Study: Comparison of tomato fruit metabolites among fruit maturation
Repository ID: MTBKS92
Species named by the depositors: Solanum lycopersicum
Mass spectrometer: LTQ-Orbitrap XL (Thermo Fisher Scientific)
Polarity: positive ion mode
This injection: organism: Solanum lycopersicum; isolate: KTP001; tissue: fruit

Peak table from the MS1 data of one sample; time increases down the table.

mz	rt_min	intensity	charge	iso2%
327.071	55.61	7.3e4	-	-
504.323	55.61	6.3e4	-	-
199.157	55.67	6.9e4	-	-
327.061	55.67	6.3e4	-	-
487.297	55.76	6.1e4	1	-
577.922	55.79	3.8e4	-	-
327.078	55.79	3.7e4	-	-
242.248	55.82	6.2e4	-	-
235.176	55.88	6.1e4	-	-
791.592	55.88	5.6e4	-	-
327.061	55.91	4.7e4	-	-
578.112	55.91	3.9e4	-	-
790.589	55.97	1.3e5	-	-
336.326	55.97	1.2e5	1	-
199.157	55.97	5.7e4	-	-
641.483	55.97	4.7e4	-	-
534.937	55.97	3.6e4	-	-
685.510	56.00	4.5e4	1	-
130.008	56.03	3.5e4	-	-
199.158	56.06	7.3e4	-	-
327.052	56.09	6.1e4	-	-
368.316	56.09	5.5e4	-	-
578.183	56.09	3.6e4	-	-
578.029	56.09	3.5e4	-	-
122.964	56.09	3.4e4	-	-
248.113	56.14	3.6e4	-	-
616.490	56.17	6.8e4	-	-
327.059	56.17	3.8e4	-	-
327.201	56.25	4.1e4	-	-
540.947	56.25	3.7e4	-	-
403.233	56.28	1.0e5	1	-
126.055	56.28	6.1e4	-	-
553.431	56.28	5.7e4	1	-
329.160	56.28	5.2e4	-	-
239.149	56.31	8.3e4	-	-
597.457	56.34	6.4e4	1	-
811.418	56.36	9.0e4	-	-
527.435	56.45	2.9e5	1	-
509.405	56.45	7.2e4	1	-
572.464	56.45	5.1e4	-	-
327.049	56.45	4.1e4	-	-
235.175	56.48	6.4e4	-	-
465.379	56.57	1.2e5	1	-
327.036	56.57	4.3e4	-	-
283.175	56.60	7.0e4	-	-
370.332	56.60	5.7e4	-	-
1119.726	56.63	3.7e4	-	-
245.226	56.66	1.1e5	1	-
199.157	56.66	7.0e4	-	-
327.041	56.66	6.3e4	-	-
578.042	56.66	4.1e4	-	-
421.352	56.69	2.2e5	1	-
151.097	56.69	1.8e5	1	-
263.237	56.69	1.7e5	1	-
195.123	56.69	1.1e5	-	-
212.092	56.69	6.4e4	-	-
422.384	56.69	4.1e4	-	-
818.914	56.69	3.7e4	-	-
235.185	56.84	7.1e4	-	-
327.061	56.84	3.7e4	-	-
350.326	56.87	1.9e5	1	-
333.300	56.90	2.0e5	1	-
378.358	56.90	4.4e4	-	-
578.120	56.90	3.6e4	-	-
107.070	56.94	6.2e4	-	-
199.161	57.00	6.9e4	-	-
327.049	57.00	5.8e4	-	-
578.188	57.00	3.8e4	-	-
578.136	57.00	3.8e4	-	-
578.056	57.00	3.5e4	-	-
198.370	57.00	3.5e4	-	-
199.158	57.10	5.5e4	-	-
289.274	57.10	4.5e4	-	-
235.174	57.16	5.1e4	-	-
235.188	57.22	4.2e4	-	-
254.102	57.26	7.2e4	-	-
199.160	57.26	5.3e4	-	-
235.176	57.41	6.0e4	-	-
235.186	57.41	5.3e4	-	-
607.265	57.44	1.7e5	-	-
660.424	57.44	6.1e4	1	-
199.162	57.44	6.0e4	-	-
577.965	57.44	4.4e4	-	-
578.004	57.47	4.4e4	-	-
577.896	57.57	3.5e4	-	-
772.476	57.60	5.4e4	1	-
280.263	57.63	1.3e5	1	-
199.164	57.63	6.1e4	-	-
327.052	57.66	7.1e4	-	-
578.011	57.66	4.4e4	-	-
578.043	57.66	4.3e4	-	-
327.043	57.70	4.7e4	-	-
268.263	57.73	2.4e5	1	-
327.057	57.79	5.4e4	-	-
540.612	57.89	3.8e4	-	-
235.174	58.02	4.9e4	-	-
104.107	58.08	4.8e4	-	-
577.896	58.08	3.5e4	-	-
327.046	58.17	4.2e4	-	-
235.176	58.33	6.9e4	-	-
327.063	58.40	3.9e4	-	-
199.166	58.43	6.8e4	-	-
235.175	58.43	5.6e4	-	-
327.069	58.46	4.5e4	-	-
578.115	58.59	4.1e4	-	-
235.184	58.62	1.0e5	-	-
804.604	58.62	1.0e5	1	-
489.227	58.62	5.1e4	1	-
167.055	58.65	3.6e4	-	-
463.130	58.68	2.2e5	1	18
371.101	58.68	5.0e4	1	-
480.157	58.68	4.0e4	-	-
761.582	58.71	1.1e5	1	-
445.120	58.74	9.0e4	1	16
256.263	58.74	4.7e4	-	-
641.270	58.74	3.8e4	1	-
199.168	58.78	6.3e4	-	-
327.070	58.81	4.8e4	-	-
718.558	58.81	4.2e4	-	-
577.994	58.81	4.2e4	-	-
327.078	58.81	4.2e4	-	-
199.164	58.94	5.1e4	-	-
327.059	58.94	5.0e4	-	-
674.532	59.00	4.9e4	-	-
327.055	59.00	4.3e4	-	-
199.169	59.03	5.4e4	-	-
540.612	59.03	5.0e4	-	-
237.187	59.16	7.2e4	-	-
760.578	59.19	2.4e5	-	-
235.189	59.19	3.8e4	-	-
717.555	59.22	1.5e5	-	-
327.072	59.25	4.4e4	-	-
195.088	59.28	1.4e5	-	-
327.066	59.28	4.6e4	-	-
577.982	59.28	4.2e4	-	-
199.171	59.34	5.8e4	-	-
235.176	59.40	3.6e4	-	-
327.201	59.43	4.2e4	-	-
541.450	59.49	2.3e5	-	-
199.169	59.51	6.2e4	-	-
190.053	59.51	3.5e4	-	-
190.064	59.51	3.5e4	-	-
190.060	59.51	3.5e4	-	-
578.133	59.56	3.4e4	-	-
578.114	59.59	3.5e4	-	-
199.165	59.62	4.8e4	-	-
611.473	59.62	4.3e4	-	-
239.149	59.67	8.7e4	-	-
540.612	59.67	5.1e4	-	-
497.424	59.70	2.0e5	1	-
283.175	59.70	5.8e4	-	-
655.499	59.70	4.5e4	-	-
453.398	59.73	1.8e5	-	-
199.169	59.73	6.1e4	-	-
436.371	59.73	5.1e4	-	-
235.176	59.78	5.1e4	-	-
199.172	59.81	6.6e4	-	-
567.447	59.84	4.7e4	1	-
327.043	59.84	4.4e4	-	-
235.187	59.84	4.4e4	-	-
578.051	59.84	4.2e4	-	-
578.068	59.84	3.6e4	-	-
327.050	59.90	4.3e4	-	-
195.088	59.93	1.4e5	-	-
436.400	59.96	3.7e4	1	-
523.420	59.99	5.6e4	1	-
195.123	60.02	9.9e4	-	-
540.947	60.05	4.0e4	-	-
542.453	60.05	3.6e4	-	-
327.039	60.08	5.2e4	-	-
479.394	60.14	8.2e4	1	-
199.173	60.17	5.6e4	-	-
636.424	60.17	3.7e4	-	-
577.678	60.20	4.0e4	-	-
748.476	60.23	4.6e4	-	-
235.184	60.26	1.2e5	-	-
577.824	60.26	3.7e4	-	-
435.368	60.36	1.7e5	-	-
409.372	60.36	6.9e4	-	-
235.177	60.36	5.9e4	-	-
235.175	60.36	5.1e4	-	-
199.175	60.39	6.0e4	-	-
577.997	60.42	3.7e4	-	-
408.368	60.48	2.8e5	-	-
392.345	60.51	8.4e4	-	-
199.175	60.51	5.6e4	-	-
327.049	60.51	3.9e4	-	-
347.316	60.61	1.8e5	1	-
151.096	60.64	1.6e5	-	-
364.342	60.64	1.5e5	-	-
577.935	60.71	3.9e4	-	-
365.345	60.74	3.4e4	-	-
199.172	60.83	5.1e4	-	-
327.068	60.86	4.0e4	-	-
107.070	60.89	6.4e4	-	-
303.289	60.92	3.9e4	-	-
199.180	60.95	4.8e4	-	-
199.170	60.95	4.2e4	-	-
327.062	60.95	4.2e4	-	-
578.122	61.08	4.2e4	-	-
